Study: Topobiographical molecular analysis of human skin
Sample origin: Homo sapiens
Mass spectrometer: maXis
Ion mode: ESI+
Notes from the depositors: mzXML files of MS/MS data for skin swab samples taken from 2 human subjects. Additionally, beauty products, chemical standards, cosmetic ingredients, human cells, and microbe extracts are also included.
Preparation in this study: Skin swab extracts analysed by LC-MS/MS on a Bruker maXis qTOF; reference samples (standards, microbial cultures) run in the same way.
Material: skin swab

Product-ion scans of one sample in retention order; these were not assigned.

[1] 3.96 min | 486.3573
strong (>30%): 147.1019 451.2639 261.1057 249.1473 198.0156 129.0742 110.0773 369.1160 397.2362 135.0883 275.2067 279.1713 148.1075 191.1286 209.1471 239.1214 295.0942 347.2289 191.0275 224.9990 437.2676 121.0962

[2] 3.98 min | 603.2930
strong (>30%): 365.1357
medium (5-30%): 261.1104 366.1401
weak (<5%): 270.1470 367.2091 482.1890 220.0279 351.2195 415.9018 553.3849 393.1686 447.1307 143.0694 153.0235 269.1316 367.1054 544.3293 551.3148

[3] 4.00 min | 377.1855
strong (>30%): 258.1008
medium (5-30%): 105.0331 295.0852 259.0998 179.0030 262.1063
weak (<5%): 313.0902 197.0148 160.9896 255.0689

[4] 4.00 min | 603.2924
strong (>30%): 365.1352 366.1368
medium (5-30%): 261.1091 262.1131
weak (<5%): 601.2422 366.1839 404.2975 477.6808 502.2243

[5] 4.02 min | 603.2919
strong (>30%): 365.1364 601.2484
medium (5-30%): 366.1394 261.1116 259.0904 506.5428 454.2268 153.1319 521.2775 221.0558 295.0841 244.0726 271.1548 274.0635 292.1031 335.1872 337.0491 350.7169 438.2705 119.0851 197.1214 257.9384

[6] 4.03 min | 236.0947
strong (>30%): 163.0750 105.0336
medium (5-30%): 214.0830 117.0897 155.0701 145.0174 185.0098
weak (<5%): 100.9918 173.0800 120.9987 141.0221 193.0142 234.1117 133.0545 163.0274 166.9984 172.0557

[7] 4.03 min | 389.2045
strong (>30%): 236.0798 345.1531 155.0716 173.0829 174.0829 268.1509 321.1181 274.3203 137.0622 199.0944 351.2310
medium (5-30%): 217.1062 238.0773 281.2097 333.2543 111.0391 387.1770 108.0259 272.2003 307.1982 261.1341 370.1599

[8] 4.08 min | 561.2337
strong (>30%): 323.0793
medium (5-30%): 341.0952 160.9915 179.0021 515.1942 324.0833 161.9951 197.0117 343.0880 342.0945 516.2042 295.0857 105.0359 215.0258 122.0851 191.0551 205.0980 109.0991 322.0737 455.9616 137.0622 325.1319

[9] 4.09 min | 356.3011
strong (>30%): 236.0811 353.2216 183.1033 221.1147 227.1266 185.1133 198.0072 111.0446 111.0830 206.9960 255.2373 257.0801 149.0608 194.9859 222.1241 253.0122 258.0987 258.1879 281.1728 304.1596 328.1215 257.1532

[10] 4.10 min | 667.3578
strong (>30%): 433.2059 155.0710 217.1069 649.3048 173.0802
medium (5-30%): 434.2079 650.3105 323.1698 561.2504 261.1336 389.1775 111.0437 345.1550 235.1159 435.2111 218.1111 605.2841 477.2314 127.0746 101.0596 539.2667 156.0724

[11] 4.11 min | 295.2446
strong (>30%): 277.2155
medium (5-30%): 125.0955 259.2039 107.0843 121.1017 189.1096 171.1018 119.0828 165.1329 278.2269 105.0697 161.1324 163.1088 249.2184 241.1935 131.0833 147.1187 141.1259 149.1315 293.1702 179.1463 285.1409

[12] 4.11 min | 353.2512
strong (>30%): 289.1142 351.2150 322.1185
medium (5-30%): 123.0053 300.1056 258.0978 155.0677 163.0228 160.9880 273.0611 183.1004 236.0798 165.1189 179.0657 250.1139 291.1962 299.1177 147.0808 203.0329 290.1064 223.1001 264.1446

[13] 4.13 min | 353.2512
strong (>30%): 351.2148 289.1152 322.1134
medium (5-30%): 300.1020 217.1939 290.1104 149.0939 165.0958 117.0691 157.0839 193.0886 205.0865 309.1106 324.1500 345.1533 120.9911 145.0152 233.1845 245.0518 263.1050 279.2455 295.0463

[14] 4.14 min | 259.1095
strong (>30%): 164.0761 189.0759 101.0977 179.1882 190.0587 207.1351 169.0900 155.1041 171.1492 197.0850 205.0581 257.1851 139.0731 160.9931 218.1034 240.1341 150.1057 198.0884 203.0784 213.0790 225.1509 227.1131

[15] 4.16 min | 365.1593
strong (>30%): 363.2152 157.1264 312.1350 244.0880 247.1543 163.0711 183.1087 363.2679 167.0711 193.0804 362.2454 119.0829 205.0838 240.1649 243.1021 269.1579 287.2097 304.0730 341.6825 120.0853 123.0448 311.2295

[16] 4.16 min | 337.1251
strong (>30%): 335.1779 335.2198 225.1452 206.1016 328.2477 236.0780 247.0887 325.6841 160.0711 275.0946 241.1859 293.0518 296.2122 313.1018 99.0371 134.9959 202.0963 239.9708 263.0665 95.0881 221.0970 249.1558

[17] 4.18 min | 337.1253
strong (>30%): 335.2179 314.1686
medium (5-30%): 155.0991 135.0813 177.1277 309.1771 147.1050 165.1240 181.0240 289.1572 236.1146 203.1066 218.1062 227.1604 291.2318 300.2399 319.1825 322.2019 335.3026 154.0954 307.1595 99.0461

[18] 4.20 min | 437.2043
strong (>30%): 377.1581 435.2626 181.0883
medium (5-30%): 133.0990 408.2010 161.0991 105.0725 435.3363 201.1138 232.1291 245.1017 339.1805 106.0428 208.0759 300.1917 131.0743 254.0728 335.0842 104.0579 233.1299 237.0933 342.7307

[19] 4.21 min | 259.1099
strong (>30%): 164.0773 257.2489 141.0740 96.9742 117.0993 232.0958 195.0442 120.9956 163.0792 199.1420 257.1064
medium (5-30%): 110.9741 144.0868 170.9619 175.1522 223.1702 236.0932 165.0778 209.0665 253.1387 143.1028 160.0811

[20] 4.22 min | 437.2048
strong (>30%): 377.1566 435.2690
medium (5-30%): 317.1367 105.0728 235.1325 257.1436 378.1599 259.0987 422.1905 97.0682 137.0225 271.1350 146.0701 207.0646 291.1759 173.0559 189.1633 419.1970 111.0830 176.0770 219.1412 228.1235

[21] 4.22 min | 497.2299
strong (>30%): 259.0937 261.1087
medium (5-30%): 262.1112 260.0973 495.2834 149.1280 207.0703 495.2231 484.1604 145.1102 139.1089 245.1385 261.0065 281.1695 392.1483 105.0338 355.1769 392.1207 169.0900 218.0975 260.2104 383.0860

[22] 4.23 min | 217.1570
strong (>30%): 125.0964 153.0909 199.1309 171.1369
medium (5-30%): 97.1012 135.0817 171.1017 107.0871 189.1145 200.1357 154.0945 143.1052 117.0692 177.0882 126.0994 136.0838
weak (<5%): 101.0637 103.0543 127.1051 152.0560 201.1251 108.0920

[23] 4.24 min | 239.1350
strong (>30%): 163.0749 105.0334
medium (5-30%): 164.0797 106.0400 131.0037 221.0763 151.0817 208.0873 107.0403 115.0761 237.1056 115.0535 184.1164 206.0930 219.0852 125.0934 159.0865 221.1620 123.0448 125.0578 151.1135 171.1023

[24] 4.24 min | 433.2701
strong (>30%): 245.1383 415.2318 227.1279
medium (5-30%): 416.2331 397.2268 239.1278 431.2444 107.0869 171.0992 233.0844 398.2224 139.1089 97.0991 157.8100 261.1139 125.0955 259.2363 350.1696 97.0643 335.1752 373.2302 199.1354

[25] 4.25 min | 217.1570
strong (>30%): 125.0965 199.1332 171.1366
medium (5-30%): 97.1000 135.0826 153.0910 107.0850 154.0905 171.1031 173.0788 126.0999 189.1122 108.0899 172.1408 91.0534 172.1052 200.1434 143.1065 181.1178 190.1080 177.0855 215.0260

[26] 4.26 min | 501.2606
strong (>30%): 261.1100
medium (5-30%): 329.1562 339.1806 249.1465 262.1138 111.0433 93.0382 135.1207 337.1004 402.2932 459.1558 468.2585 144.0845 339.0085 358.1360 247.0919 266.1133 287.9752 289.1404 336.0022 456.3183 469.2357

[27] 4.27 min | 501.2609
strong (>30%): 261.1102
medium (5-30%): 149.0989 337.1144 267.1574 445.2620 87.1042 227.1875 233.0784 262.1163 345.1166 147.1219 328.1288 354.0874 249.0806 125.0601 324.1502 216.0352 221.1398 239.0999 287.1928 338.1121 481.3253

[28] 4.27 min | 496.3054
strong (>30%): 261.1092
medium (5-30%): 217.1053 259.0905 179.1069 459.2793 493.2670 343.1948 377.1472 263.1470 283.1702 201.1169 139.0034 353.1339 105.0425 155.1165 477.3029 121.1028 131.0880 199.1000 350.0916 437.1718 153.1023

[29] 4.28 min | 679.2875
strong (>30%): 365.1352 337.1044 366.1392
medium (5-30%): 338.1020 367.2123 355.2070 203.1039 367.1401 107.0876 133.0990 515.7130 345.9482 117.0741 338.1779 101.0617 155.0596 618.3469 640.3438 429.7538 517.6519 582.6454 261.1190

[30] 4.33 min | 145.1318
strong (>30%): 103.0754 117.0903 115.0743 109.1009
medium (5-30%): 127.1087 143.0886 119.0938 129.1194 104.0771 118.0901 110.1024 101.9492 111.0056 116.0796

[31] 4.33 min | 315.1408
strong (>30%): 149.0590 105.0332
medium (5-30%): 107.0493 150.0633 133.0676 139.1082 277.2176 278.2134 108.0576 185.1161 120.0897 179.1111 183.0362 186.1151 163.0255 241.1366 157.1065 201.1929 232.0990 239.0908 313.1350 227.1906

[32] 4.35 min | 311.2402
strong (>30%): 293.2097
medium (5-30%): 273.1842 265.0942 163.1102 275.2008 219.0887 223.1369 155.1051 224.0925 247.0887 294.2235 135.0768 173.1371 185.1177 237.1012 145.1030 229.1969 139.1183 176.1498 91.0562 144.0630 159.1232

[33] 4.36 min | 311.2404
strong (>30%): 293.2107
medium (5-30%): 275.2004 155.1072 151.1107 209.1192 276.2079 265.0940 139.1106 177.1257 150.0960 291.1945 294.2150 173.1043 237.1012 251.1669 257.1755 247.2106 309.1282 95.0900 145.1017 195.1401 293.1708

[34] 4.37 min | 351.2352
strong (>30%): 349.2018 277.2126 183.1060 304.2359 108.9807 179.1084 233.1572
medium (5-30%): 133.1012 335.1752 105.0338 151.0988 152.1050 157.0976 199.0943 201.1335 209.0637 221.0852 254.1616 271.1186 331.0924 331.1539 195.0998

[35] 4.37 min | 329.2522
strong (>30%): 293.2108 149.0591 157.1235
medium (5-30%): 105.0329 155.1066 311.2231 275.2016 294.2146 312.2236 277.2111 159.1291 195.1371 121.0975 173.1163 211.1290 158.1274 167.1071 253.2178 257.1874 140.1146 315.1951 183.0699

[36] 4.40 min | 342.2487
strong (>30%): 163.0761 105.0338 171.0989 249.1843
medium (5-30%): 324.2176 200.1267 268.1922 250.1860 164.0771 228.1234 267.1963 197.0069 193.1553 325.2224 269.1924 195.0970 307.2120 125.0943 135.0536 182.1193 213.1615 251.1958

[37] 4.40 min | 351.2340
strong (>30%): 349.1978 168.0746 169.0904 349.2302 291.1284 299.1488
medium (5-30%): 157.1189 321.2071 122.1026 167.0331 231.1396 299.1729 109.0294 141.0929 177.0652 269.1187 337.1694 96.0366 130.0769 237.1424 333.2103 175.1075

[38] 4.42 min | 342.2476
strong (>30%): 163.0751 171.1015
medium (5-30%): 105.0339 228.1221 324.2214 267.1947 164.0768 182.1173 249.1847 200.1281 193.1572 250.1840 189.1119 306.2059 123.0805 229.1275 269.1953 309.2030 268.1925 175.1451 231.1708 95.0862

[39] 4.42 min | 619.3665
strong (>30%): 457.2765 163.0609 209.1240 365.1291 189.0977 203.0556 261.1061 183.0952 360.1405 382.0204 97.0271 107.0855 233.1328 459.2542 561.3417 127.0760 143.0838 203.1265 223.0229 239.1306 255.2404 407.4782

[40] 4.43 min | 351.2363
strong (>30%): 349.1965 249.1024 157.1238 211.0579 344.1605 171.1023 195.0952 165.0954 168.0817 227.0616 331.1937 116.0645 155.1016 182.0716 115.0514 313.2390 333.1615 335.1715 335.2225 151.1404 233.1117 243.2158

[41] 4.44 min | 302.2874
strong (>30%): 266.2477
medium (5-30%): 267.2489 284.2565 236.2337 225.1553 249.1864 199.1056 208.1448 130.9810 220.0370 137.0645 143.9604 247.1700 266.3134 129.0584 267.1457 282.1406 117.0069 123.1110 137.0901 158.0174 163.1092

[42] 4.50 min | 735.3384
strong (>30%): 733.4079 458.9258 733.4175 190.1218 612.0394 346.7069 424.0599 472.0267 163.0737 269.1472 325.1965 383.1718 96.0562 119.0853 279.0864 352.2043 397.2483 521.2684 716.3201 211.0569 362.1812 577.8320

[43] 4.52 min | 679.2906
strong (>30%): 365.1366 337.1050
medium (5-30%): 367.1410 366.1398 338.1131 519.2320 365.2197 368.1503 107.0465 125.0979 296.1815 338.6717 491.0935 105.0725 195.1443 225.0796 231.1306 659.3899 95.0493 177.0838 209.0551 227.1096

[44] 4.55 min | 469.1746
strong (>30%): 261.1087 149.0587 262.1128 389.2394 465.1916 147.0762 166.0657 119.0851 437.3344 295.0842 125.0623 157.1015 261.0645 273.1831 274.1491 293.1643 363.2075 378.0862 214.1282 245.0490 321.1645 333.1727

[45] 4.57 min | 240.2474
strong (>30%): 163.0749 105.0328
medium (5-30%): 164.0813 184.1779 109.1032 141.0339 109.0617 183.1722 207.1391 209.1357 131.0835 234.1573 106.0339 199.0523 208.0731 217.0681 221.0232 223.1329 106.0736 184.0787 205.0724 221.1562

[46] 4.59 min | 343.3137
strong (>30%): 240.2326
medium (5-30%): 163.0755 241.2353 105.0328 164.0795
weak (<5%): 242.2391

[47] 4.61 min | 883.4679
strong (>30%): 155.0697 433.2067 649.3106 650.3148 865.3988 866.4003 217.1072 323.1700 173.0817
medium (5-30%): 434.2169 261.1292 477.2292 539.2823 452.2219 451.2119 111.0484 203.1101 390.1799 867.4099 755.3647 581.2399 693.3254

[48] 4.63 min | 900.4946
strong (>30%): 155.0690 173.0812 433.2007 385.1476 601.2445 865.3942 689.2770 521.2411 425.8756 573.3763 343.1985 219.1354 291.1421 313.1703 95.0513 123.0845 256.1308 346.7253 474.2064 810.4493 894.5278 125.0565

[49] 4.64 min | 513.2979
strong (>30%): 261.1151 511.2716 169.0901 227.1666 368.0817 127.0805 203.1436 307.1911 348.1003 499.5012 228.1717 411.1996 429.2676 461.2886 110.0690 110.1149 167.0639 398.6802 193.1247 341.1499 439.3825 141.0858

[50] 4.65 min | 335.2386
strong (>30%): 150.0645 149.0600 333.1594 263.1472 106.0377 184.1057 303.1376 151.0755 247.1075 265.0634 319.1756 91.0581 197.1326 333.2058 117.0757 119.0851 231.1427 237.0843 282.2242 311.1819 317.2154 130.9810

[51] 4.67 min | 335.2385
strong (>30%): 149.0570 105.0319 147.1171 150.0668 279.2424 257.9862 195.0998 215.9709 185.7903 237.0781 288.1641 265.0213 275.1541 171.0946 191.0770 210.0366 171.0296 217.1589 269.9120 275.0386 301.2124 149.0819

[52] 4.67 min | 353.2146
strong (>30%): 351.2163 209.0494 313.2074 221.1000 210.0798 247.1012 152.0193 239.1030 242.1163 135.0860 145.0719 184.0732 284.0341 335.2518 184.1353 249.0931 286.1795
medium (5-30%): 136.1164 210.8962 295.1592 269.1546 321.1981

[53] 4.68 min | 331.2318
strong (>30%): 149.0602 171.1024
medium (5-30%): 279.1977 189.1128 125.0965 105.0328 150.0630 143.1051 313.1967 97.1028 329.1649 173.1057 277.2211 297.2008 172.1042
weak (<5%): 172.0557 199.1505 233.2003 187.0962 295.2272 105.0685 165.1267

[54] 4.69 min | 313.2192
strong (>30%): 149.0598 105.0336 279.1963
medium (5-30%): 233.1855 171.1041 141.0906 225.0945 142.0772 149.1281 153.0507 153.0917 235.1746 285.0941 292.1234 97.9675 143.1005 155.1081 277.2074 103.0544 261.0966 267.0807 107.0835

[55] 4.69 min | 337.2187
strong (>30%): 335.2191
medium (5-30%): 335.1838 295.1370 247.0870 321.2250 208.0874 142.0938 197.0767 307.1458 171.1362 177.0970 325.3363 331.1758 207.1420 303.2311 105.0705 204.1367 206.9675 314.0443 317.2136 319.2431 176.0666

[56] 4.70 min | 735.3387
strong (>30%): 733.4317 335.1900 733.3607 366.1426 691.3047 131.0880 349.1907 225.1394 338.1037 433.9977 462.7932 646.3658 325.2144 404.2619 479.0206 121.0657 198.0466 470.2573 482.8622 574.5627 583.3322 207.0333

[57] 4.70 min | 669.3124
strong (>30%): 666.3896 351.1789 316.2830 341.2088 215.1507 142.0731 145.1007 298.2795 416.7137 610.2567 131.0880 288.1609 409.2545 543.9775 625.3235 336.1700 91.0581 147.0472 171.0764 182.1120 227.1383 261.0999

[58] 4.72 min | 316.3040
strong (>30%): 280.2632 149.0596
medium (5-30%): 281.2651 298.2732 250.2535 105.0340
weak (<5%): 150.0643 278.2458 197.1900 263.2365

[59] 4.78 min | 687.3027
strong (>30%): 344.1273 540.0007 139.0174 259.1478 435.2284 456.3138 184.9861 343.2278 626.8702 127.0379 161.0915 193.0803 227.1245 251.1748 332.0446 375.1995 455.1932 613.3580 280.1601 337.1438 184.1244 289.2924

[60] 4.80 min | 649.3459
strong (>30%): 155.0708 111.0440 605.2783 127.0747
medium (5-30%): 173.0803 217.1070 337.1031 113.0595 101.0583 156.0728 218.1116 147.0816 149.0577 561.2507 433.2014 606.2827 378.2409 137.0574 307.1877
weak (<5%): 112.0478 389.1892 335.2121

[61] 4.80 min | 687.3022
strong (>30%): 685.3397 449.2191 685.3735 133.0876 155.0769 110.0690 517.0958 684.3046 409.2464 275.1871 323.1880 352.1101 392.2391 91.0543 154.1202 246.1146 279.1528 322.0952 377.2361 492.8047 670.4307 265.0732

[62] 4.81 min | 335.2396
strong (>30%): 150.0620 333.1962 255.1676 239.1246 211.8647 220.0990 325.1678 275.1310 317.2236 145.0983 227.1996 106.0357 123.0779 223.1329 225.1244 304.7010 316.8814 137.0994 139.1512 151.0940 221.9621 256.0863

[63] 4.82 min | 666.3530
strong (>30%): 649.3035 155.0702 650.3087
medium (5-30%): 173.0846 337.1075 288.2938 407.2015 248.1369 365.1344 439.0575 491.7107 111.0447 141.0859 180.0864 463.2766 587.2725 663.3499 91.0564 137.0645 141.0670 288.1541 369.1603
